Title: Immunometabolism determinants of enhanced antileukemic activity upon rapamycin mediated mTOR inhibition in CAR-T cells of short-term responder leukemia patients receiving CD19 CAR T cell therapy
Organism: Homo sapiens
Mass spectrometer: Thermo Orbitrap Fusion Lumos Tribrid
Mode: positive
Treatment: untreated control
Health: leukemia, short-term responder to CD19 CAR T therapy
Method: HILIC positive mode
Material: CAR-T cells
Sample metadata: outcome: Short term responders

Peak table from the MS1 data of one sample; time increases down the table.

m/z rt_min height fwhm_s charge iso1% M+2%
303.947 12.55 1.2e5 14 - - -
355.011 12.55 1.2e5 4 - - -
156.027 12.56 2.4e5 8 - - -
116.034 12.56 1.3e5 8 - - -
352.853 12.56 1.3e5 19 - - -
350.858 12.57 2.9e5 22 - - -
414.002 12.57 1.9e5 8 - - -
332.885 12.58 6.4e5 26 - - -
358.876 12.58 4.0e5 23 - - -
306.076 12.58 3.5e5 5 1 11 -
88.039 12.58 2.2e5 8 - - -
118.123 12.59 1.0e6 24 - - -
324.928 12.59 4.2e5 21 - - -
240.925 12.59 3.0e5 21 - - -
260.053 12.59 2.2e5 4 - - -
350.895 12.60 1.6e5 24 - - -
295.903 12.60 1.3e5 24 - - -
146.980 12.61 1.2e6 7 - - -
83.060 12.61 1.1e6 9 - - -
102.128 12.61 6.6e5 14 - - -
120.966 12.61 4.3e5 5 - - -
386.949 12.61 1.9e5 15 - - -
470.816 12.61 1.2e5 19 - - -
112.051 12.62 9.3e5 7 1 4 -
346.041 12.62 8.9e5 7 1 9 -
104.992 12.62 3.5e5 7 - - -
227.114 12.62 2.3e5 6 - - -
368.023 12.62 1.3e5 5 - - -
387.957 12.62 1.2e5 42 - - -
386.047 12.65 1.5e6 6 1 11 -
152.057 12.65 9.6e5 5 1 5 -
243.027 12.65 2.0e5 8 - - -
546.045 12.65 1.8e5 5 - - -
124.087 12.66 3.7e5 8 - - -
98.984 12.67 6.0e5 4 - - -
246.181 12.67 1.2e5 6 - - -
336.140 12.68 1.3e5 5 - - -
664.116 12.69 1.2e6 5 1 28 6
582.061 12.70 2.8e5 4 1 22 -
276.119 12.71 3.9e5 4 1 12 -
